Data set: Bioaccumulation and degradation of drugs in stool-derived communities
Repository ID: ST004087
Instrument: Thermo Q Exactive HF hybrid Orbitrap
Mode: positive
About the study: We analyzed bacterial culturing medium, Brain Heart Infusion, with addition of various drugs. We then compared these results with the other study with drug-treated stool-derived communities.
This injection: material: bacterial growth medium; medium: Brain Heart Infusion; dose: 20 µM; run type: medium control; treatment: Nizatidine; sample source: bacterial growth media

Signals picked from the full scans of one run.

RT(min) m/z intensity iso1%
1.68 277.997 7.2e5 -
1.68 281.033 6.2e5 -
1.68 302.171 5.8e5 -
1.68 340.023 5.3e5 -
1.68 415.197 5.0e5 -
1.68 194.081 4.8e5 -
1.68 377.101 4.4e5 -
1.68 211.090 4.0e5 -
1.68 322.126 3.9e5 -
1.68 168.066 3.7e5 -
1.69 118.123 1.6e6 -
1.69 182.104 1.3e6 -
1.69 192.160 1.3e6 -
1.69 236.971 1.1e6 -
1.69 345.002 1.0e6 -
1.69 221.128 4.4e5 -
1.69 401.142 4.1e5 -
1.69 260.186 3.8e5 -
1.69 279.159 3.5e5 -
1.70 102.103 2.5e6 -
1.70 486.177 1.0e6 -
1.70 282.155 7.2e5 -
1.70 257.150 7.2e5 -
1.70 451.161 4.2e5 -
1.70 301.155 4.2e5 -
1.70 188.092 3.8e5 -
1.70 120.056 2.8e6 -
1.70 144.081 2.1e6 -
1.70 254.123 1.9e6 -
1.70 213.123 1.5e6 -
1.70 170.093 8.3e5 -
1.70 259.079 8.0e5 -
1.70 269.338 7.1e5 -
1.70 266.878 6.9e5 -
1.70 161.107 6.8e5 -
1.70 297.146 6.6e5 -
1.70 566.093 5.8e5 -
1.70 346.187 5.0e5 -
1.70 95.050 4.5e5 -
1.70 165.079 4.0e5 -
1.70 192.102 3.6e5 -
1.71 146.071 3.0e6 -
1.71 100.076 2.1e6 -
1.71 100.112 1.7e6 -
1.71 458.062 1.3e6 -
1.71 211.144 1.1e6 -
1.71 302.114 7.4e5 -
1.71 163.060 6.4e5 -
1.71 195.099 6.0e5 -
1.71 222.085 5.2e5 -
1.71 178.073 4.8e5 -
1.71 87.092 4.5e5 -
1.71 101.034 4.3e5 -
1.71 115.123 4.2e5 -
1.72 67.026 3.9e6 -
1.72 284.140 1.8e6 -
1.72 67.276 6.3e5 -
1.72 237.097 5.9e5 -
1.72 185.129 5.9e5 -
1.72 130.159 5.0e5 -
1.72 186.149 4.7e5 -
1.72 243.116 3.9e5 -
1.72 173.074 3.9e5 -
1.72 230.129 3.9e5 -
1.72 589.120 1.4e6 -
1.72 319.162 9.6e5 -
1.72 350.156 8.7e5 -
1.72 274.274 7.0e5 -
1.72 213.135 5.5e5 -
1.73 128.107 3.2e6 -
1.73 368.029 2.4e6 13
1.73 136.076 1.4e6 -
1.73 213.087 1.0e6 -
1.73 193.064 6.2e5 -
1.73 89.060 5.0e5 -
1.73 534.103 5.0e5 -
1.73 134.071 3.9e5 -
1.73 160.108 2.1e6 -
1.73 313.162 1.4e6 -
1.73 144.113 1.1e6 -
1.73 245.128 9.7e5 -
1.73 195.161 8.9e5 -
1.73 124.076 8.0e5 -
1.73 163.087 6.7e5 -
1.73 67.277 5.5e5 -
1.73 283.201 3.8e5 -
1.74 116.144 2.3e6 -
1.74 98.512 2.2e6 -
1.74 522.104 2.0e6 -
1.74 363.050 1.9e6 -
1.74 229.097 1.3e6 -
1.74 296.033 1.1e6 -
1.74 201.087 1.0e6 -
1.74 467.200 1.0e6 -
1.74 261.145 1.0e6 -
1.74 141.001 8.8e5 -
1.74 309.229 7.6e5 -
1.74 235.144 5.0e5 -
1.75 230.144 2.8e6 -
1.75 103.131 1.1e6 -
